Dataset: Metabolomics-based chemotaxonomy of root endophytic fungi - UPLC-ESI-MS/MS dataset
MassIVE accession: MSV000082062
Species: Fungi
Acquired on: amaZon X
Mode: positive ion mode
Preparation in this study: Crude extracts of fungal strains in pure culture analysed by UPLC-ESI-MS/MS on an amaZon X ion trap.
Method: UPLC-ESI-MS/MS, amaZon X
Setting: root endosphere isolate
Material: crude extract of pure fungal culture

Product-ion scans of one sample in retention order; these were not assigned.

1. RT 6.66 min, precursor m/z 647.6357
peak_mz	Height
312.1021	12
557.3046	20
558.1990	8
566.2114	35
567.2491	13
577.2286	9
585.2739	18
595.0804	14
600.1119	9
601.4202	13
602.2842	9
603.2708	65
604.2339	21
610.1813	8
611.1552	30
612.1906	10
613.1787	20
619.3044	15
628.1273	14
629.3010	100
630.2921	26
631.1794	34

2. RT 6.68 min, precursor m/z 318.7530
peak_mz	Height
187.0831	3
231.0677	30
232.0644	6
249.0670	38
250.0756	5
255.1271	7
257.0836	4
259.0793	7
267.0759	19
268.0439	3
273.0781	16
281.0775	19
282.0402	5
299.0744	100
300.0900	20
301.1333	4

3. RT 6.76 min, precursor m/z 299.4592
peak_mz	Height
187.0759	11
215.0280	6
216.0242	4
217.0146	4
229.0695	7
231.0213	37
239.0685	10
240.9970	8
242.9552	6
253.1337	13
255.0098	6
257.0425	11
263.0927	16
271.0857	5
281.0776	100
282.0674	20

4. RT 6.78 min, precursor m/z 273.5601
peak_mz	Height
164.9988	45
165.9357	3
192.9224	5
215.0495	4
227.0211	9
229.0908	18
231.0961	5
237.0346	10
255.0602	100
256.0904	14

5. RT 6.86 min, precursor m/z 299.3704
peak_mz	Height
187.0503	14
203.0697	3
215.0559	4
217.0567	5
229.1141	5
231.0394	27
239.0320	11
241.0898	7
243.0233	4
253.0708	12
255.1199	4
257.0864	14
263.0789	13
281.0886	100
282.1109	13

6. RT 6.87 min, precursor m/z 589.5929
peak_mz	Height
181.1357	11
209.0839	19
210.1142	3
268.1154	9
293.1386	3
294.2247	7
322.1391	100
323.1033	20
381.1776	20
382.1019	3
393.1793	76
394.1486	9
476.2640	4
571.2662	4

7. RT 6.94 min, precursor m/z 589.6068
peak_mz	Height
181.0814	7
182.0991	4
209.0607	21
268.0915	11
294.1142	8
322.1737	100
323.1265	20
381.2501	18
393.1699	64
394.2410	11
405.0575	4
476.2147	5
571.2407	4

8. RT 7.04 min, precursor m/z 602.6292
peak_mz	Height
351.2688	5
377.1840	6
378.2305	3
395.2254	6
419.2835	4
437.2449	100
438.2611	21
439.2943	5
455.2297	10
456.2510	4
522.2726	6
566.2551	9
584.2928	7

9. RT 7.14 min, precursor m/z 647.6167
peak_mz	Height
490.2712	4
500.3213	6
557.3176	26
558.2808	9
575.2260	6
585.2267	18
586.2817	7
601.2872	14
602.2830	7
603.2419	100
604.2540	37
605.3329	6
611.2969	12
612.2501	4
619.2493	13
620.3516	4
629.2578	64
630.2786	19
631.2771	7

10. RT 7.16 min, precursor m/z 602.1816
peak_mz	Height
349.2162	3
351.1998	37
352.2056	8
395.2578	3
435.2454	100
436.2366	36
437.2399	17
438.2473	3

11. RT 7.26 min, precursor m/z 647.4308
peak_mz	Height
419.2209	16
420.2640	36
421.3078	9
479.3088	15
480.2799	28
481.2603	9
497.2837	15
500.2736	9
557.2511	27
558.2773	8
584.3017	10
585.3025	75
586.2862	24
601.2981	20
603.2745	100
604.2908	33
611.2745	8
619.3020	17
620.3403	7
629.2910	80
630.2328	29
631.3027	19

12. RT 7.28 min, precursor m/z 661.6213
peak_mz	Height
472.2030	6
493.1857	4
557.3035	13
558.3016	5
571.3674	4
585.2836	11
586.2582	7
599.2158	3
600.2877	5
601.2963	30
602.2490	13
603.2858	4
611.2897	9
615.3552	6
617.2880	100
618.3360	24
619.3191	4
629.2896	14
630.3240	3
633.3250	10
643.2979	16
644.3701	5

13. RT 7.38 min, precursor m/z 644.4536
peak_mz	Height
359.2445	13
419.2502	100
420.2099	20
479.2437	37
496.2866	21
504.2330	41
514.4227	12
566.3922	12
581.1007	27
584.2938	68
585.2548	31
599.3234	36
600.3199	15
601.2924	27
607.1615	17
608.1787	12
617.2838	53
618.3289	21
625.0966	24
625.3933	11
626.1960	29
627.2178	43

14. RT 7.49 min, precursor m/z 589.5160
peak_mz	Height
181.1489	17
209.0813	26
268.1521	9
269.1392	4
321.6648	5
322.1501	100
322.8392	7
323.1374	16
381.2393	15
382.1414	4
393.1638	84
394.1924	7
476.2079	13
506.0606	5
506.2786	10
530.0505	4
553.1156	5
555.1938	4
570.1733	11
571.1777	16
572.1904	7
573.2816	6

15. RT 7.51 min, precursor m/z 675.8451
peak_mz	Height
528.3369	7
534.2727	5
585.3430	23
586.3342	8
603.3180	8
604.3113	4
611.3710	4
613.3062	19
614.3231	6
629.4019	16
630.3526	8
631.3214	100
632.2858	37
633.2560	15
639.3508	8
640.2892	4
647.3765	17
648.3040	5
657.3260	70
658.3204	31
659.3338	9

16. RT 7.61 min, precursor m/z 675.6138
peak_mz	Height
528.2931	5
529.3167	4
534.2920	4
585.3361	23
586.3221	7
603.3104	6
604.3561	3
613.2949	11
614.2295	3
615.3215	6
616.3450	3
629.3849	18
630.3388	9
631.3044	100
632.2800	35
633.3506	4
639.2819	8
647.3772	12
648.3256	6
657.2945	69
658.2977	25

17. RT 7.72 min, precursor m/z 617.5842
peak_mz	Height
181.1653	6
209.0847	10
294.0300	5
296.1125	5
321.6699	5
322.1577	100
322.8079	3
323.1831	14
393.2065	36
394.2514	4
409.2254	11
421.2007	89
422.2488	13
599.2330	4

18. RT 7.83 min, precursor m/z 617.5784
peak_mz	Height
181.0885	6
185.1680	3
209.0784	11
294.1336	10
296.1559	10
322.1510	100
323.1210	19
393.2303	39
394.2206	3
405.1646	5
409.2330	11
421.2050	88
422.2042	19
504.2633	4
598.2896	8
599.1539	4

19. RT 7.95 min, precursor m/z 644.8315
peak_mz	Height
393.2422	5
419.2341	24
420.2121	7
437.2950	9
461.2353	3
479.2760	100
480.2668	24
481.2705	4
497.2494	7
564.3190	10
566.2488	3
584.2899	7
608.2434	4
626.2593	7

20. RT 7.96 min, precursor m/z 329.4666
peak_mz	Height
157.1392	3
185.1377	3
187.0998	4
199.1188	4
209.0890	6
223.0799	4
225.1208	17
226.1321	6
227.1266	4
228.0966	4
243.0978	7
251.1660	5
255.1244	9
265.1466	11
269.1375	6
275.1152	4
283.1804	10
293.1588	14
299.1402	4
311.1375	100
312.1525	20

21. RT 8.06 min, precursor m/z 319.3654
peak_mz	Height
187.0596	4
203.0612	6
205.0786	5
217.0562	11
231.0716	37
232.0571	5
249.0342	7
255.1376	4
257.1277	10
265.0957	9
267.0336	21
283.0733	90
284.1222	22
301.0831	100
302.0710	19

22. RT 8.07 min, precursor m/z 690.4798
peak_mz	Height
353.9796	5
355.0124	4
372.0516	8
373.0111	25
374.0424	7
602.1064	7
628.1021	4
629.1601	3
654.1033	29
655.1165	13
656.0703	6
670.1768	5
672.1269	100
673.1098	39
674.1257	11

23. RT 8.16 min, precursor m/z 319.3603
peak_mz	Height
187.0972	4
203.0317	4
205.0169	4
215.0562	3
217.0894	13
231.0184	34
232.0251	4
249.0316	11
255.0664	5
257.1255	12
265.1128	9
267.0330	20
283.0836	94
284.0783	19
301.0964	100
302.0911	20

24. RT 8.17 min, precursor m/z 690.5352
peak_mz	Height
354.0644	4
372.0652	8
373.0683	26
374.0381	8
584.1426	3
602.0579	8
628.1257	3
629.1482	4
645.2986	5
654.1273	32
655.0958	13
657.3090	3
670.1520	5
671.1138	3
672.1409	100
673.0952	41
674.1582	12

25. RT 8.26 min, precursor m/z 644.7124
peak_mz	Height
319.1424	8
359.2295	6
419.2521	78
420.2679	14
437.2913	13
479.2618	100
480.2273	25
481.2527	5
484.2812	11
485.1962	6
497.2617	10
504.3013	6
548.2516	4
564.2992	6
566.2314	8
567.2300	5
584.3049	19
585.2499	8
608.3030	7
625.1988	5
626.3056	14
627.3015	10

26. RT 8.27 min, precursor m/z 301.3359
peak_mz	Height
187.0526	6
217.0496	13
241.0234	3
255.0871	4
265.1071	11
283.0901	100
284.0774	16

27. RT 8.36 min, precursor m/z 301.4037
peak_mz	Height
187.0489	5
189.0109	3
217.0329	15
241.0341	4
255.1182	7
257.0901	4
265.0502	12
283.0622	100
284.0760	11

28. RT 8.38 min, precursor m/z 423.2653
peak_mz	Height
213.1757	86
255.1784	26
257.1398	100
271.0581	22
271.2750	23
273.1999	36
277.1364	30
324.1889	32
330.1169	25
332.0310	39
348.1575	32
351.1493	62
363.2482	27
369.2292	54
376.0118	36
382.0220	26
387.1626	70
394.0635	22
403.2237	98
404.1650	75
405.1102	76
406.2946	36

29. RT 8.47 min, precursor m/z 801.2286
peak_mz	Height
377.0357	28
379.0428	15
394.0255	6
395.9791	9
411.1625	6
412.1547	41
445.1397	9
447.0832	11
459.1878	8
461.1640	20
462.0990	9
463.1403	17
763.1349	10
763.4590	7
764.1641	6
765.1946	11
769.3319	17
780.3091	12
781.3235	100
782.2489	36
783.2499	43
784.2719	13

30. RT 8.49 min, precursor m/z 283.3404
peak_mz	Height
163.0134	4
177.0669	4
187.0422	8
189.0696	8
191.0675	7
199.0311	4
201.0998	6
213.0431	21
213.9223	5
215.0238	13
225.0967	11
227.0449	18
228.0244	8
237.0799	6
239.0506	18
241.0305	38
247.1964	8
254.0916	5
255.1119	35
263.0627	4
265.0765	100
266.0795	11
